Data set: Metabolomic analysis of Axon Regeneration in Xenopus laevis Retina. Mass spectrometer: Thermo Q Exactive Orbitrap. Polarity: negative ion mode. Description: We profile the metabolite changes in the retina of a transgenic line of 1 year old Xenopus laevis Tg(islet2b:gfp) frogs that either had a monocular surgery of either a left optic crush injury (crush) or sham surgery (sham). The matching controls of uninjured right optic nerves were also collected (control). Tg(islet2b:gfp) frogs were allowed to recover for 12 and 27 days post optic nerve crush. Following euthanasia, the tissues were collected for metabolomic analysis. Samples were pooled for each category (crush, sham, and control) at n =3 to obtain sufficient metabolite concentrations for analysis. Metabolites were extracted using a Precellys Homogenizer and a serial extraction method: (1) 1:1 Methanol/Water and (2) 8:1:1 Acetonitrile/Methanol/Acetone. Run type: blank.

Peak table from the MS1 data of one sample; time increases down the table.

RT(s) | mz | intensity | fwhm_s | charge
41 | 180.878 | 6.4e6 | 28 | -
41 | 80.973 | 3.2e6 | 15 | -
41 | 165.902 | 7.6e5 | 10 | 1
41 | 162.981 | 6.7e5 | 15 | -
41 | 90.994 | 6.2e5 | 10 | -
41 | 172.083 | 6.1e5 | 43 | -
41 | 90.996 | 4.3e5 | 18 | -
41 | 105.959 | 3.8e5 | 56 | -
41 | 156.056 | 2.7e5 | 18 | -
41 | 190.957 | 1.6e5 | 198 | -
41 | 335.051 | 1.4e5 | 241 | -
44 | 155.873 | 2.5e7 | 36 | -
44 | 221.800 | 3.3e6 | 23 | -
44 | 82.971 | 1.3e6 | 48 | -
44 | 91.011 | 8.9e5 | 25 | -
44 | 91.025 | 6.4e5 | 23 | -
44 | 90.993 | 6.1e5 | 23 | -
44 | 139.896 | 3.4e5 | 23 | -
44 | 90.986 | 2.1e5 | 15 | -
44 | 233.827 | 2.1e5 | 13 | -
44 | 231.829 | 1.8e5 | 13 | -
44 | 186.914 | 1.6e5 | 89 | -
44 | 187.839 | 1.2e5 | 38 | -
44 | 256.834 | 1.2e5 | 30 | -
44 | 297.959 | 1.2e5 | 165 | -
44 | 112.982 | 1.2e5 | 41 | -
44 | 254.835 | 1.1e5 | 36 | -
44 | 189.837 | 9.6e4 | 41 | -
46 | 91.002 | 4.9e8 | 20 | 1
46 | 165.902 | 7.0e5 | 23 | 1
49 | 90.978 | 3.4e5 | 18 | -
52 | 160.975 | 2.2e6 | 18 | -
52 | 197.807 | 2.0e6 | 38 | -
52 | 145.049 | 8.6e5 | 13 | -
52 | 91.025 | 6.9e5 | 23 | -
52 | 189.857 | 6.2e5 | 33 | -
52 | 90.933 | 1.2e5 | 15 | -
54 | 91.002 | 5.0e8 | 18 | 1
54 | 136.861 | 2.0e6 | 236 | -
54 | 156.056 | 2.0e5 | 15 | -
54 | 191.000 | 1.9e5 | 145 | -
54 | 155.877 | 1.2e5 | 25 | -
54 | 130.050 | 1.2e5 | 51 | -
54 | 196.892 | 9.5e4 | 195 | -
57 | 134.864 | 1.5e7 | 33 | -
57 | 80.973 | 3.4e6 | 84 | -
57 | 145.941 | 2.6e6 | 66 | 1
57 | 293.883 | 2.0e5 | 23 | -
57 | 91.017 | 1.7e5 | 28 | -
57 | 304.909 | 1.7e5 | 46 | -
57 | 191.935 | 1.4e5 | 94 | -
57 | 288.936 | 1.2e5 | 20 | -
57 | 417.892 | 9.8e4 | 23 | -
57 | 90.910 | 9.6e4 | 28 | -
59 | 158.977 | 1.9e7 | 20 | -
59 | 189.931 | 1.0e7 | 228 | -
59 | 160.975 | 2.8e6 | 18 | -
59 | 130.982 | 1.1e6 | 25 | -
59 | 162.838 | 1.0e6 | 63 | -
59 | 179.902 | 8.6e5 | 46 | -
59 | 303.912 | 7.8e5 | 20 | 1
59 | 272.959 | 7.5e5 | 15 | 1
59 | 91.007 | 3.5e5 | 18 | -
59 | 135.912 | 1.9e5 | 188 | -
59 | 257.919 | 1.7e5 | 203 | -
59 | 132.980 | 1.6e5 | 20 | -
59 | 167.836 | 1.5e5 | 23 | -
59 | 262.930 | 1.2e5 | 15 | -
62 | 138.859 | 1.6e6 | 28 | -
62 | 91.011 | 6.7e5 | 18 | -
62 | 181.899 | 2.5e5 | 208 | -
62 | 335.862 | 1.8e5 | 61 | -
64 | 132.867 | 3.7e7 | 36 | -
64 | 134.864 | 3.4e7 | 20 | -
64 | 155.873 | 3.1e7 | 25 | -
64 | 157.871 | 1.4e7 | 33 | -
64 | 136.862 | 8.9e6 | 213 | -
64 | 180.878 | 4.9e6 | 23 | -
64 | 159.868 | 4.2e6 | 193 | -
64 | 190.928 | 3.5e6 | 132 | -
64 | 162.981 | 7.9e5 | 36 | -
64 | 232.763 | 6.7e5 | 66 | -
64 | 91.011 | 6.6e5 | 10 | -
64 | 230.766 | 6.0e5 | 69 | -
64 | 253.772 | 5.4e5 | 66 | -
64 | 255.770 | 5.1e5 | 69 | -
64 | 234.761 | 5.0e5 | 66 | -
64 | 172.091 | 4.1e5 | 41 | -
64 | 163.907 | 3.7e5 | 84 | -
64 | 144.894 | 3.4e5 | 157 | -
64 | 257.768 | 2.9e5 | 48 | -
64 | 156.872 | 2.6e5 | 188 | -
64 | 144.892 | 2.4e5 | 94 | -
64 | 188.932 | 2.2e5 | 107 | -
64 | 161.864 | 2.0e5 | 195 | -
64 | 91.052 | 1.2e5 | 36 | -
64 | 146.891 | 1.0e5 | 162 | -
67 | 91.002 | 5.0e8 | 28 | 1
69 | 106.040 | 1.1e6 | 13 | -
69 | 103.014 | 8.1e5 | 53 | -
69 | 83.024 | 5.2e5 | 13 | -
69 | 172.083 | 5.0e5 | 48 | -
69 | 167.900 | 3.4e5 | 8 | -
69 | 148.905 | 2.4e5 | 28 | -
69 | 91.014 | 1.5e5 | 28 | -
72 | 132.867 | 2.1e7 | 13 | -
72 | 152.924 | 3.1e5 | 185 | -
72 | 159.866 | 2.1e5 | 201 | -
72 | 91.028 | 2.0e5 | 13 | -
74 | 91.001 | 5.8e6 | 25 | -
74 | 179.902 | 7.8e5 | 162 | -
74 | 334.865 | 4.7e5 | 51 | -
74 | 206.921 | 3.7e5 | 188 | -
74 | 225.897 | 1.3e5 | 10 | -
74 | 241.899 | 1.0e5 | 33 | -
77 | 172.087 | 7.5e7 | 36 | 1
77 | 90.993 | 9.0e5 | 28 | -
77 | 216.876 | 1.6e5 | 48 | -
77 | 132.870 | 1.5e5 | 43 | -
79 | 112.984 | 1.6e7 | 10 | -
79 | 218.093 | 4.7e6 | 18 | -
79 | 121.912 | 1.5e6 | 15 | -
79 | 187.860 | 1.3e6 | 63 | -
79 | 165.902 | 9.5e5 | 66 | -
79 | 90.979 | 8.3e5 | 20 | -
79 | 189.857 | 7.7e5 | 33 | -
79 | 91.011 | 7.1e5 | 23 | -
79 | 182.874 | 5.4e5 | 89 | -
79 | 172.091 | 4.5e5 | 28 | -
79 | 137.023 | 3.1e5 | 127 | -
79 | 187.106 | 2.3e5 | 223 | -
79 | 191.854 | 1.7e5 | 51 | -
82 | 91.002 | 4.5e8 | 15 | -
82 | 138.859 | 1.2e6 | 46 | -
82 | 146.937 | 9.6e5 | 175 | -
82 | 123.910 | 7.6e5 | 114 | -
82 | 178.815 | 5.7e5 | 152 | -
82 | 214.879 | 5.0e5 | 48 | -
82 | 108.934 | 4.5e5 | 132 | -
82 | 180.899 | 3.1e5 | 170 | -
82 | 110.932 | 2.5e5 | 129 | -
82 | 194.923 | 2.4e5 | 160 | -
82 | 231.931 | 1.8e5 | 104 | -
82 | 207.918 | 1.6e5 | 122 | -
82 | 183.897 | 1.2e5 | 63 | -
82 | 191.931 | 1.1e5 | 84 | -
85 | 155.873 | 2.1e7 | 18 | -
85 | 112.984 | 1.5e7 | 18 | -
85 | 91.052 | 1.0e5 | 46 | -
87 | 91.002 | 5.0e8 | 13 | 1
87 | 236.758 | 1.4e5 | 74 | -
90 | 90.994 | 8.2e5 | 8 | -
90 | 91.012 | 7.1e5 | 18 | -
92 | 91.002 | 4.8e8 | 15 | 1
92 | 176.816 | 4.1e5 | 119 | -
92 | 156.056 | 2.5e5 | 33 | -
92 | 213.882 | 2.0e5 | 198 | -
92 | 187.097 | 1.8e5 | 246 | -
95 | 158.977 | 9.8e6 | 20 | -
95 | 173.084 | 9.0e5 | 239 | -
95 | 90.994 | 5.5e5 | 13 | -
95 | 177.865 | 2.6e5 | 46 | -
95 | 164.004 | 2.4e5 | 150 | -
95 | 156.870 | 1.2e5 | 140 | -
100 | 91.002 | 5.0e8 | 13 | -
100 | 157.871 | 1.1e7 | 33 | -
100 | 142.895 | 7.2e5 | 155 | -
100 | 162.981 | 7.1e5 | 18 | -
100 | 167.900 | 4.9e5 | 56 | -
100 | 172.091 | 4.8e5 | 38 | -
100 | 192.928 | 4.4e5 | 51 | -
100 | 156.876 | 3.1e5 | 195 | -
100 | 132.869 | 1.9e5 | 43 | -
100 | 200.913 | 1.7e5 | 74 | -
100 | 100.903 | 1.5e5 | 81 | -
100 | 210.883 | 1.2e5 | 76 | -
102 | 172.087 | 7.7e7 | 33 | -
102 | 218.093 | 5.0e6 | 43 | -
102 | 214.134 | 1.8e6 | 203 | -
102 | 189.857 | 6.8e5 | 20 | -
102 | 98.905 | 3.3e5 | 160 | -
102 | 156.056 | 2.3e5 | 18 | -
102 | 100.904 | 2.0e5 | 137 | -
102 | 154.923 | 1.4e5 | 135 | -
102 | 180.923 | 1.1e5 | 168 | -
105 | 82.971 | 1.5e6 | 61 | -
105 | 90.979 | 8.1e5 | 25 | -
105 | 90.993 | 7.3e5 | 10 | -
105 | 91.010 | 4.2e5 | 13 | -
105 | 421.226 | 3.9e5 | 190 | 1
105 | 90.989 | 2.9e5 | 13 | -
105 | 91.014 | 2.5e5 | 28 | -
105 | 247.066 | 9.5e4 | 69 | -
107 | 92.006 | 1.1e7 | 20 | -
107 | 106.040 | 2.1e6 | 13 | -
107 | 91.025 | 9.0e5 | 13 | -
107 | 91.011 | 7.6e5 | 20 | -
107 | 90.994 | 7.1e5 | 10 | -
107 | 83.024 | 6.7e5 | 10 | -
107 | 109.039 | 1.2e5 | 30 | -
110 | 112.984 | 1.7e7 | 18 | -
110 | 90.979 | 8.4e5 | 23 | -
110 | 90.933 | 1.3e5 | 46 | -
112 | 82.971 | 1.4e6 | 18 | -
112 | 91.006 | 4.6e5 | 13 | -
115 | 180.878 | 6.2e6 | 53 | 1
115 | 180.875 | 1.2e6 | 51 | 1
115 | 162.981 | 7.0e5 | 13 | -
115 | 91.026 | 6.4e5 | 38 | -
115 | 262.976 | 1.2e5 | 195 | -
118 | 138.859 | 1.1e6 | 18 | -
118 | 162.838 | 1.0e6 | 15 | -
118 | 172.083 | 6.3e5 | 66 | -
120 | 90.993 | 6.4e5 | 13 | -
120 | 90.984 | 1.5e5 | 18 | -
120 | 91.072 | 1.4e5 | 36 | -
123 | 91.002 | 5.3e8 | 10 | 1
123 | 158.977 | 1.2e7 | 28 | -
123 | 156.056 | 2.7e5 | 38 | -
123 | 217.042 | 1.8e5 | 155 | -
123 | 432.096 | 1.3e5 | 112 | -
123 | 178.883 | 1.0e5 | 28 | -
125 | 162.838 | 1.1e6 | 8 | -
125 | 91.009 | 4.0e5 | 15 | -
125 | 181.877 | 1.0e5 | 41 | -
128 | 91.002 | 5.3e8 | 15 | 1
130 | 82.971 | 1.5e6 | 13 | -
130 | 121.912 | 1.4e6 | 10 | -
130 | 91.026 | 8.4e5 | 10 | -
130 | 189.857 | 6.7e5 | 23 | -
133 | 91.002 | 5.2e8 | 18 | 1
133 | 106.040 | 2.0e6 | 15 | 1
133 | 197.807 | 2.0e6 | 15 | -
133 | 83.024 | 1.0e6 | 15 | -
133 | 111.019 | 1.0e5 | 46 | -
135 | 112.984 | 1.6e7 | 13 | -
135 | 91.025 | 8.1e5 | 10 | -
135 | 90.993 | 6.8e5 | 30 | -
135 | 182.873 | 5.0e5 | 13 | -
135 | 90.932 | 1.1e5 | 58 | -
138 | 90.979 | 8.9e5 | 38 | -
138 | 90.993 | 4.9e5 | 10 | -
138 | 90.952 | 1.3e5 | 23 | -
138 | 91.052 | 1.1e5 | 53 | -
140 | 134.864 | 1.2e7 | 33 | -
140 | 189.857 | 7.9e5 | 23 | -
140 | 179.877 | 1.1e5 | 122 | -
143 | 121.912 | 1.6e6 | 20 | -
143 | 103.014 | 9.2e5 | 63 | -
143 | 165.902 | 9.0e5 | 13 | -
143 | 91.011 | 8.6e5 | 15 | -
143 | 90.997 | 5.2e5 | 13 | -
143 | 172.091 | 4.8e5 | 48 | -
143 | 132.869 | 1.6e5 | 25 | -
143 | 226.801 | 1.0e5 | 107 | -
145 | 105.018 | 1.0e6 | 18 | -
145 | 90.979 | 7.2e5 | 23 | -
145 | 182.874 | 6.0e5 | 23 | -
145 | 156.995 | 2.2e5 | 178 | -
145 | 139.006 | 2.2e5 | 178 | -
145 | 155.876 | 1.3e5 | 66 | -
145 | 276.779 | 1.1e5 | 150 | -
148 | 112.984 | 1.7e7 | 20 | -
148 | 178.879 | 1.5e7 | 124 | 1
148 | 218.093 | 5.4e6 | 41 | -
148 | 90.994 | 9.2e5 | 10 | -
148 | 91.012 | 8.2e5 | 13 | -
148 | 345.183 | 9.9e4 | 132 | -
151 | 157.871 | 9.6e6 | 48 | -
151 | 165.902 | 9.0e5 | 10 | -
151 | 91.025 | 7.8e5 | 10 | -
151 | 167.900 | 4.5e5 | 33 | -
151 | 174.094 | 4.1e5 | 239 | -
151 | 192.928 | 3.9e5 | 107 | -
151 | 90.980 | 3.2e5 | 10 | -
151 | 215.138 | 2.6e5 | 208 | -
151 | 247.809 | 1.4e5 | 114 | -
151 | 112.982 | 1.2e5 | 58 | -
151 | 91.052 | 1.2e5 | 15 | -
153 | 91.002 | 5.1e8 | 20 | 1
153 | 82.953 | 3.6e5 | 28 | -
153 | 172.110 | 1.0e5 | 74 | -
156 | 91.002 | 4.9e8 | 18 | 1
156 | 82.971 | 1.2e6 | 13 | -
156 | 178.976 | 2.0e5 | 221 | -
158 | 172.087 | 7.4e7 | 10 | -
158 | 197.807 | 2.4e6 | 30 | 1
158 | 162.981 | 7.7e5 | 46 | -
158 | 83.024 | 6.3e5 | 10 | -
158 | 91.026 | 3.2e5 | 10 | -
158 | 114.935 | 1.4e5 | 112 | -
158 | 91.072 | 1.1e5 | 48 | -
158 | 386.074 | 9.6e4 | 84 | -
161 | 157.871 | 7.8e6 | 13 | -
161 | 200.119 | 1.6e6 | 239 | -
161 | 165.902 | 7.8e5 | 18 | -
161 | 181.877 | 1.2e5 | 25 | -
163 | 93.007 | 4.7e6 | 18 | -
163 | 80.973 | 2.7e6 | 48 | -
163 | 187.860 | 1.2e6 | 71 | -
163 | 138.859 | 9.7e5 | 20 | -
163 | 189.857 | 7.6e5 | 28 | -
163 | 91.012 | 7.0e5 | 13 | -
163 | 90.933 | 1.2e5 | 20 | -
163 | 90.910 | 1.0e5 | 25 | -
166 | 90.994 | 8.8e5 | 10 | -
166 | 82.953 | 6.0e5 | 13 | -
166 | 91.013 | 5.8e5 | 10 | -
168 | 90.993 | 1.1e6 | 15 | -
168 | 91.011 | 9.1e5 | 25 | -
171 | 91.002 | 5.2e8 | 10 | -
171 | 158.977 | 1.4e7 | 20 | -
171 | 103.014 | 8.2e5 | 28 | -
173 | 112.984 | 1.7e7 | 25 | -
176 | 172.087 | 7.5e7 | 18 | -
176 | 132.867 | 2.3e7 | 15 | -
176 | 218.093 | 5.1e6 | 15 | -
176 | 286.081 | 3.1e6 | 157 | 1
176 | 160.975 | 2.2e6 | 51 | -
176 | 182.873 | 5.5e5 | 15 | -
176 | 167.900 | 3.0e5 | 15 | -
176 | 226.965 | 2.8e5 | 119 | -
176 | 179.879 | 2.5e5 | 89 | -
176 | 201.122 | 2.3e5 | 216 | -
176 | 336.078 | 2.0e5 | 119 | -
176 | 181.881 | 1.6e5 | 69 | -
176 | 311.168 | 1.5e5 | 208 | -
176 | 91.052 | 1.3e5 | 33 | -
176 | 209.004 | 1.1e5 | 79 | -
178 | 157.871 | 8.0e6 | 23 | 1
178 | 90.979 | 8.5e5 | 33 | -
178 | 91.007 | 4.3e5 | 33 | -
178 | 172.093 | 1.2e5 | 41 | -
181 | 91.002 | 4.9e8 | 13 | -
181 | 155.873 | 2.3e7 | 38 | -
181 | 175.968 | 4.3e5 | 104 | -
181 | 305.963 | 2.5e5 | 84 | -
181 | 246.124 | 2.1e5 | 175 | -
184 | 134.864 | 1.1e7 | 63 | -
184 | 138.859 | 1.1e6 | 23 | -
184 | 172.091 | 4.1e5 | 71 | -
184 | 182.988 | 1.6e5 | 269 | -
184 | 173.093 | 1.1e5 | 51 | -
184 | 158.981 | 1.1e5 | 36 | -
184 | 112.986 | 9.9e4 | 15 | -
186 | 90.993 | 6.0e5 | 20 | -
186 | 90.953 | 1.3e5 | 23 | -
186 | 169.904 | 1.0e5 | 168 | -
189 | 91.002 | 5.1e8 | 28 | -
189 | 132.867 | 2.3e7 | 18 | -
189 | 157.871 | 7.4e6 | 28 | 1
189 | 218.093 | 4.7e6 | 30 | -
189 | 160.975 | 2.6e6 | 13 | -
191 | 158.977 | 2.1e7 | 15 | -
191 | 145.941 | 2.0e6 | 109 | -
191 | 82.953 | 9.0e5 | 25 | -
191 | 91.025 | 8.6e5 | 10 | -
191 | 90.980 | 2.4e5 | 10 | -
191 | 381.057 | 2.4e5 | 231 | -
196 | 91.095 | 1.1e5 | 18 | -
196 | 196.934 | 1.0e5 | 41 | -
199 | 91.002 | 5.3e8 | 15 | 1
199 | 160.975 | 3.0e6 | 10 | -
199 | 197.807 | 2.1e6 | 43 | -
199 | 106.040 | 1.4e6 | 18 | -
199 | 103.014 | 8.1e5 | 25 | -
199 | 164.835 | 7.6e5 | 38 | -
199 | 88.003 | 4.7e5 | 259 | -
199 | 156.056 | 2.1e5 | 30 | -
199 | 169.833 | 1.7e5 | 23 | -
199 | 120.954 | 1.0e5 | 81 | -
201 | 130.982 | 1.4e6 | 63 | -
201 | 272.959 | 7.8e5 | 58 | 1
201 | 83.024 | 5.1e5 | 13 | -
201 | 114.987 | 3.3e5 | 84 | -
201 | 132.980 | 1.9e5 | 74 | -
204 | 91.002 | 5.0e8 | 10 | 1
204 | 112.984 | 1.4e7 | 18 | -
204 | 159.978 | 2.7e6 | 41 | 1
204 | 145.941 | 2.1e6 | 69 | 1
204 | 160.841 | 1.9e6 | 20 | -
204 | 148.949 | 1.3e6 | 124 | 1
204 | 182.873 | 3.3e5 | 10 | -
204 | 190.934 | 3.3e5 | 223 | -
204 | 174.991 | 3.1e5 | 58 | -
204 | 110.999 | 1.8e5 | 25 | -
204 | 262.930 | 1.1e5 | 66 | -
206 | 91.025 | 8.2e5 | 15 | -
206 | 128.958 | 7.7e5 | 223 | -
206 | 90.993 | 6.3e5 | 30 | -
206 | 91.012 | 5.2e5 | 10 | -
206 | 224.803 | 2.6e5 | 132 | -
206 | 307.960 | 1.9e5 | 89 | -
206 | 162.964 | 9.4e4 | 76 | -
209 | 172.087 | 6.4e7 | 41 | 1
209 | 90.979 | 7.2e5 | 13 | -
209 | 153.991 | 2.9e5 | 79 | -
209 | 131.983 | 2.0e5 | 74 | -
211 | 91.002 | 4.7e8 | 10 | 1
211 | 172.993 | 2.1e6 | 69 | 1
